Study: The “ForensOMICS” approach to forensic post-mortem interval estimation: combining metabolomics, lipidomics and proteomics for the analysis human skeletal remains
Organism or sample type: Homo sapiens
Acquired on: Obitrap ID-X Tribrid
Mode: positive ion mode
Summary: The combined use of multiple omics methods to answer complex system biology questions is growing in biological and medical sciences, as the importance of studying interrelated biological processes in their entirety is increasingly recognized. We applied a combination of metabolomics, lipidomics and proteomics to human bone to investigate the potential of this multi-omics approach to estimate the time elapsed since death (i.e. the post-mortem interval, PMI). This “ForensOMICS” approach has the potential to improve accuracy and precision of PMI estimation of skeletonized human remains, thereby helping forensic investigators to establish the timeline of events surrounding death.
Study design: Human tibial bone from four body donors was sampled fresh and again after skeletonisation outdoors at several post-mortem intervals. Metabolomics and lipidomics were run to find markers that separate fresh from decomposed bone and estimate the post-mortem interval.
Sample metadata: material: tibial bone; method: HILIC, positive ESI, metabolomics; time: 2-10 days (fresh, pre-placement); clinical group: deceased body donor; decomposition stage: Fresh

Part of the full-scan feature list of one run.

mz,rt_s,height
938.7591,98,1.4e5
964.7768,98,1.4e5
853.7247,98,1.4e5
962.7623,98,1.3e5
832.2381,98,1.3e5
949.7881,98,1.3e5
936.7450,98,1.2e5
799.6436,98,1.2e5
919.7343,98,1.2e5
794.6485,98,1.1e5
836.7302,98,1.1e5
895.7358,98,1.1e5
569.0673,98,1.0e5
631.4933,98,1.0e5
764.6376,98,1.0e5
780.6693,98,8.9e4
960.7488,98,8.8e4
794.6103,98,8.4e4
424.3624,98,8.3e4
170.1222,98,8.2e4
942.8074,98,8.2e4
906.2559,98,7.8e4
170.1182,98,7.7e4
165.8655,98,7.1e4
165.8616,98,6.2e4
864.7610,98,3.2e5
923.7709,98,1.8e5
644.4901,98,1.7e5
594.4924,98,1.4e5
754.6158,98,1.2e5
550.4659,98,9.0e4
806.6481,98,8.6e4
810.6034,98,7.7e4
607.7624,98,6.8e4
624.4156,98,6.7e4
881.7573,100,1.9e5
617.5126,100,9.0e4
517.3428,100,6.3e4
857.7515,100,5.2e4
844.6686,100,3.6e5
389.3620,100,3.4e5
624.5393,100,3.3e5
818.7202,100,3.3e5
566.4606,100,3.1e5
896.7655,100,3.1e5
522.4715,100,2.9e5
844.7363,100,2.9e5
748.5357,100,2.8e5
473.3168,100,2.7e5
682.5440,100,2.6e5
492.3226,100,2.4e5
950.7981,100,2.1e5
518.3677,100,2.1e5
726.5713,100,2.1e5
770.6342,100,2.1e5
638.5189,100,2.0e5
682.5810,100,1.9e5
727.5756,100,1.9e5
814.6596,100,1.9e5
944.8232,100,1.8e5
425.2139,100,1.8e5
812.6217,100,1.8e5
865.7652,100,1.7e5
475.2959,100,1.6e5
838.6368,100,1.5e5
522.4352,100,1.5e5
474.3126,100,1.5e5
536.4866,100,1.5e5
607.4268,100,1.5e5
312.3250,100,1.4e5
580.5124,100,1.4e5
798.6399,100,1.4e5
610.4878,100,1.4e5
937.7468,100,1.3e5
371.3152,100,1.3e5
624.5031,100,1.3e5
858.6858,100,1.2e5
478.4098,100,1.2e5
506.4397,100,1.2e5
568.7330,100,1.0e5
531.4074,100,7.4e4
814.6225,101,3.3e5
770.5965,101,2.8e5
742.5659,101,2.5e5
376.3499,101,2.4e5
830.6546,101,2.4e5
858.6478,101,2.3e5
698.5407,101,1.9e5
654.5156,101,1.8e5
478.4453,101,1.7e5
477.4134,101,1.4e5
792.7057,101,1.4e5
726.6076,101,1.3e5
888.6944,101,1.2e5
925.7943,101,1.0e5
672.5008,101,1.0e5
825.6611,101,8.2e4
464.3940,101,6.3e4
163.0747,101,6.9e4
149.0227,102,2.4e5
